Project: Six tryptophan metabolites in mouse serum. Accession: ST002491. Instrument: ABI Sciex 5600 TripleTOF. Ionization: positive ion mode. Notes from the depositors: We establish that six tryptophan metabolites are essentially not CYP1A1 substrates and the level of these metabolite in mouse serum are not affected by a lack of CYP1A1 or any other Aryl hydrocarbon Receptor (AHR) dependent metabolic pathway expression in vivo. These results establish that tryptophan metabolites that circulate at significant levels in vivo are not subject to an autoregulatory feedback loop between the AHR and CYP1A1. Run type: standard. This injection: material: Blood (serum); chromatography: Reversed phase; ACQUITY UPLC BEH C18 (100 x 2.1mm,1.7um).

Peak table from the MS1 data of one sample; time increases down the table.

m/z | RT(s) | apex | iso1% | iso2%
167.9171 | 471 | 1.1e2 | - | -
282.9053 | 471 | 9.9e1 | - | -
470.3325 | 471 | 9.1e1 | - | -
181.1214 | 471 | 9.0e1 | - | -
181.0852 | 471 | 9.0e1 | - | -
366.2497 | 471 | 7.7e1 | - | -
183.9246 | 471 | 6.2e1 | - | -
265.8616 | 471 | 5.9e1 | - | -
758.5761 | 473 | 4.3e2 | - | -
475.2875 | 473 | 2.7e2 | - | -
293.8546 | 473 | 2.5e2 | - | -
257.1015 | 473 | 2.3e2 | - | -
395.2675 | 473 | 2.1e2 | - | -
337.1029 | 473 | 1.8e2 | - | -
117.9585 | 473 | 1.4e2 | - | -
235.1311 | 473 | 1.4e2 | - | -
289.2063 | 473 | 1.3e2 | - | -
258.2448 | 473 | 1.3e2 | - | -
368.2650 | 473 | 1.3e2 | - | -
249.1828 | 473 | 1.2e2 | - | -
119.0871 | 473 | 1.1e2 | - | -
372.1059 | 473 | 1.0e2 | - | -
70.9911 | 473 | 8.3e1 | - | -
178.1219 | 473 | 5.3e1 | - | -
397.1906 | 475 | 9.4e1 | - | -
321.1316 | 478 | 1.2e3 | - | -
265.0358 | 478 | 1.1e3 | - | -
225.0431 | 478 | 8.9e2 | - | -
329.1577 | 480 | 3.4e2 | - | -
161.0957 | 480 | 2.2e2 | - | -
512.3460 | 480 | 1.1e2 | - | -
336.1326 | 480 | 1.1e2 | - | -
373.0978 | 480 | 8.8e1 | - | -
356.2789 | 480 | 7.5e1 | - | -
432.2680 | 480 | 7.4e1 | - | -
307.1552 | 480 | 7.1e1 | - | -
169.1221 | 480 | 6.2e1 | - | -
313.1617 | 482 | 3.1e2 | - | -
239.1259 | 482 | 1.8e2 | - | -
393.2158 | 482 | 1.6e2 | - | -
503.3181 | 482 | 1.2e2 | - | -
247.8928 | 482 | 9.1e1 | - | -
253.1054 | 482 | 7.8e1 | - | -
52.0052 | 482 | 6.7e1 | - | -
115.9397 | 482 | 6.7e1 | - | -
313.2350 | 482 | 4.3e1 | - | -
351.2387 | 485 | 4.2e2 | - | -
163.0768 | 485 | 3.6e2 | - | -
570.3889 | 485 | 2.0e2 | - | -
151.1119 | 485 | 1.7e2 | - | -
286.1340 | 485 | 1.4e2 | - | -
144.9813 | 485 | 1.4e2 | - | -
316.1801 | 485 | 1.3e2 | - | -
209.1148 | 485 | 1.1e2 | - | -
237.1096 | 485 | 1.1e2 | - | -
73.9441 | 485 | 1.0e2 | - | -
205.0846 | 485 | 1.0e2 | - | -
216.1286 | 485 | 8.9e1 | - | -
158.1536 | 485 | 6.9e1 | - | -
338.2186 | 487 | 8.9e1 | - | -
141.0707 | 487 | 4.6e1 | - | -
236.1676 | 492 | 6.9e2 | - | -
233.0787 | 492 | 6.9e2 | - | -
229.1401 | 492 | 1.6e2 | - | -
390.2548 | 492 | 8.4e1 | - | -
245.0765 | 492 | 7.7e1 | - | -
357.1527 | 492 | 7.0e1 | - | -
357.2603 | 492 | 6.2e1 | - | -
345.1881 | 494 | 1.2e2 | - | -
258.1398 | 494 | 1.1e2 | - | -
418.2504 | 494 | 1.1e2 | - | -
244.1260 | 494 | 8.9e1 | - | -
221.1537 | 494 | 8.8e1 | - | -
542.3874 | 494 | 7.1e1 | - | -
354.9339 | 494 | 6.5e1 | - | -
230.8907 | 494 | 6.4e1 | - | -
583.4065 | 494 | 4.6e1 | - | -
459.2567 | 497 | 3.5e2 | - | -
425.3085 | 497 | 3.4e2 | - | -
303.8850 | 497 | 2.1e2 | - | -
371.3165 | 497 | 1.9e2 | - | -
136.1123 | 497 | 1.7e2 | - | -
213.0760 | 497 | 1.7e2 | - | -
237.1460 | 497 | 1.7e2 | - | -
184.8842 | 497 | 1.7e2 | - | -
437.2370 | 497 | 1.7e2 | - | -
97.9996 | 497 | 1.4e2 | - | -
257.0987 | 497 | 1.4e2 | - | -
186.9819 | 497 | 1.3e2 | - | -
283.1159 | 497 | 1.2e2 | - | -
368.2702 | 497 | 1.2e2 | - | -
415.2317 | 497 | 1.2e2 | - | -
111.0102 | 497 | 1.0e2 | - | -
73.5317 | 497 | 9.4e1 | - | -
214.1119 | 497 | 9.0e1 | - | -
94.9650 | 497 | 8.9e1 | - | -
283.1526 | 497 | 8.3e1 | - | -
53.5192 | 497 | 8.1e1 | - | -
202.2166 | 499 | 9.0e2 | - | -
511.3481 | 499 | 9.0e1 | - | -
